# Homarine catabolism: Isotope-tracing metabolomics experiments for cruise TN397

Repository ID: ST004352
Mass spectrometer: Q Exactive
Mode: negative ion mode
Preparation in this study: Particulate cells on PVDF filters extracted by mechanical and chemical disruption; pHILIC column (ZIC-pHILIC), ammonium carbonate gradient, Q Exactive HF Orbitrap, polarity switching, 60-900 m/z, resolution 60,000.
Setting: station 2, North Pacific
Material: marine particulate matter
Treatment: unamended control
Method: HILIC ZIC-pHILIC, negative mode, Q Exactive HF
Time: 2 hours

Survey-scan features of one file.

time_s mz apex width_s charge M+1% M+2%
478 138.0219 8.1e4 11 - - -
478 107.0491 5.5e4 8 - - -
478 95.0280 5.5e4 6 - - -
479 117.0910 7.1e4 25 - - -
480 102.0549 2.6e5 49 - - -
482 195.9974 3.0e5 13 - - -
482 76.9869 3.6e5 4 - - -
482 94.9127 2.0e5 4 - - -
482 214.0811 1.3e5 36 - - -
483 96.9589 7.3e4 10 - - -
483 167.0533 5.2e4 11 - - -
484 179.0748 1.2e5 10 - - -
484 117.0740 9.9e4 11 - - -
484 61.0368 9.8e4 26 - - -
485 197.9953 2.9e5 12 - - -
485 61.0019 2.5e5 6 - - -
485 303.8866 1.7e5 8 - - -
485 275.9241 1.3e5 14 - - -
485 61.0270 1.2e5 31 - - -
485 80.9021 1.0e5 29 - - -
485 160.0508 9.8e4 24 - - -
486 277.9222 2.2e5 14 - - -
486 279.9201 1.2e5 15 - - -
486 200.0938 7.3e4 6 - - -
486 100.0029 7.0e4 8 - - -
486 154.0865 5.2e4 9 - - -
487 76.9868 4.0e5 4 - - -
487 65.9974 3.7e5 4 - - -
487 138.0664 2.6e5 8 - - -
487 108.0556 2.3e5 12 - - -
487 69.0082 2.1e5 10 - - -
487 149.0461 1.9e5 12 - - -
487 76.0028 1.7e5 7 - - -
487 116.0243 1.6e5 20 - - -
487 135.0302 1.6e5 20 - - -
487 114.0186 1.6e5 14 - - -
487 104.0243 1.3e5 11 - - -
487 119.0240 1.3e5 7 - - -
487 187.0619 1.2e5 24 - - -
487 151.0616 1.0e5 8 - - -
487 161.0825 1.0e5 24 - - -
487 80.9289 9.6e4 27 - - -
487 160.0619 8.2e4 19 - - -
487 213.0884 7.8e4 20 - - -
487 117.0187 6.9e4 16 - - -
488 138.0220 5.9e4 11 - - -
489 74.9926 1.7e5 57 - - -
489 61.9982 1.3e5 43 - - -
489 61.0359 1.2e5 39 - - -
489 85.0396 8.2e4 8 - - -
489 152.0457 8.1e4 15 - - -
489 190.0730 7.9e4 22 - - -
489 226.9039 7.5e4 37 - - -
489 101.0345 7.2e4 16 - - -
489 216.0889 5.5e4 11 - - -
490 61.1153 3.1e5 28 - - -
491 180.8415 3.5e5 43 - - -
492 78.8807 2.0e5 7 - - -
492 173.0924 1.1e5 34 - - -
492 290.0071 8.9e4 26 - - -
492 158.8442 8.3e4 21 - - -
492 266.0896 8.2e4 13 - - -
492 256.8791 7.2e4 38 - - -
493 178.8435 3.6e5 39 - - -
493 182.8243 3.2e5 28 - - -
493 180.8263 1.7e5 27 - - -
493 78.9541 1.5e5 15 - - -
493 301.6834 1.1e5 45 - - -
493 332.8596 9.4e4 5 - - -
493 177.8687 5.8e4 15 - - -
494 267.0738 4.2e5 18 - - -
494 184.8223 1.9e5 27 - - -
494 96.9106 1.6e5 11 - - -
494 160.8422 1.4e5 26 - - -
494 61.0271 1.1e5 7 - - -
494 78.9047 8.8e4 29 - - -
494 185.0825 8.0e4 12 - - -
494 80.9297 6.7e4 10 - - -
494 95.9750 6.4e4 55 - - -
495 130.0400 3.7e5 9 - - -
495 115.0754 3.6e5 92 - - -
495 171.0669 3.0e5 8 - - -
495 301.8886 2.4e5 14 - - -
495 135.0554 1.1e5 10 - - -
495 305.6794 6.1e4 27 - - -
495 141.9217 6.0e4 17 - - -
495 137.0459 5.6e4 6 - - -
496 90.0086 3.8e5 6 - - -
496 147.0667 3.0e5 8 - - -
496 159.0668 2.8e5 8 - - -
496 150.0665 2.7e5 10 - - -
496 172.0622 1.8e5 7 - - -
496 162.0666 1.8e5 10 - - -
496 120.0192 1.0e5 8 - - -
496 173.0461 9.8e4 28 - - -
496 146.0351 9.3e4 16 - - -
496 184.0621 7.5e4 11 - - -
496 174.0779 7.4e4 7 - - -
497 162.8402 9.8e4 16 - - -
497 133.0590 8.3e4 14 - - -
497 95.0604 5.3e4 8 - - -
499 76.9868 2.2e5 11 - - -
499 152.9950 1.7e5 13 - - -
499 262.7384 8.4e4 20 - - -
499 164.0457 5.3e4 8 - - -
499 143.0353 5.2e4 8 - - -
499 148.0620 5.1e4 7 - - -
500 111.0553 3.0e5 42 - - -
500 156.9969 1.3e5 9 - - -
500 471.9436 7.0e4 11 - - -
500 91.0389 5.8e4 59 - - -
501 152.0015 7.0e4 15 - - -
502 218.8959 1.2e5 19 - - -
502 100.9845 1.1e5 91 - - -
502 174.9061 9.9e4 44 - - -
502 253.8837 7.8e4 32 - - -
502 330.8616 7.6e4 31 - - -
502 129.0548 7.3e4 42 - - -
503 255.8817 1.1e5 24 - - -
503 176.9041 1.0e5 36 - - -
503 256.2363 6.5e4 43 - - -
504 171.1384 5.4e4 29 - - -
505 264.7367 9.6e4 19 - - -
505 61.0095 7.2e4 6 - - -
506 61.9981 1.5e5 45 - - -
506 61.0270 1.2e5 10 - - -
506 96.9590 9.5e4 42 - - -
506 292.0051 6.5e4 27 - - -
506 358.8741 4.7e4 6 - - -
508 127.0503 8.4e4 42 - - -
508 90.9702 1.9e5 60 - - -
508 214.0815 9.0e4 9 - - -
509 80.8772 8.2e4 6 - - -
509 78.8807 5.8e4 5 - - -
509 154.0866 4.9e4 40 - - -
510 96.9763 3.8e5 236 - - -
510 61.0175 3.6e5 4 - - -
510 165.0186 8.3e4 33 - - -
510 184.0623 6.6e4 10 - - -
510 412.1478 5.4e4 18 - - -
511 224.7624 4.1e4 7 - - -
512 136.0395 1.3e5 12 - - -
512 88.0029 7.4e4 47 - - -
512 77.9684 6.0e4 62 - - -
512 107.0491 4.2e4 6 - - -
513 110.0237 5.0e4 25 - - -
514 61.0360 1.1e5 10 - - -
514 61.0368 9.2e4 5 - - -
514 73.0157 8.5e4 55 - - -
514 80.0106 6.9e4 22 - - -
514 82.9598 5.6e4 51 - - -
514 93.0003 4.4e4 14 - - -
515 76.0029 1.1e5 7 - - -
515 187.0620 8.4e4 28 - - -
515 138.0300 7.8e4 10 - - -
515 108.0386 7.1e4 11 - - -
515 137.0460 6.5e4 11 - - -
515 105.0182 5.8e4 18 - - -
515 85.0396 5.1e4 15 - - -
515 179.0568 4.1e4 11 - - -
516 225.0892 6.0e4 10 - - -
516 100.0029 5.5e4 15 - - -
516 117.0187 5.0e4 10 - - -
516 216.0890 4.9e4 6 - - -
516 191.0934 3.8e4 7 - - -
517 98.0349 8.7e4 7 - - -
517 87.0188 7.1e4 29 - - -
517 139.0504 6.5e4 25 - - -
517 160.0622 5.9e4 14 - - -
517 95.0603 5.2e4 28 - - -
517 78.9657 4.9e4 29 - - -
517 134.9596 4.5e4 24 - - -
518 151.0253 2.0e5 12 - - -
518 146.0452 5.9e4 17 - - -
519 74.9926 2.3e5 51 - - -
519 61.0271 8.6e4 6 - - -
519 215.0096 4.9e4 18 - - -
519 157.0114 4.7e4 11 - - -
520 116.0707 2.4e5 28 - - -
520 150.0301 6.8e4 6 - - -
520 188.0931 4.5e4 17 - - -
521 61.1153 2.6e5 34 - - -
521 214.0797 1.0e5 39 - - -
521 135.0554 8.6e4 20 - - -
521 183.0671 7.7e4 18 - - -
521 123.0190 7.7e4 11 - - -
521 104.0243 7.5e4 13 - - -
521 133.0591 7.0e4 16 - - -
521 164.0823 5.5e4 15 - - -
521 94.0035 5.2e4 17 - - -
521 147.0301 4.5e4 7 - - -
522 172.9573 2.0e5 16 - - -
522 186.0780 1.6e5 6 - - -
523 135.0303 7.4e4 27 - - -
523 84.0273 7.2e4 19 - - -
523 154.9466 6.4e4 20 - - -
523 115.0503 5.9e4 17 - - -
524 98.9657 2.6e5 14 - - -
524 61.0430 5.7e4 15 - - -
524 112.0142 4.7e4 18 - - -
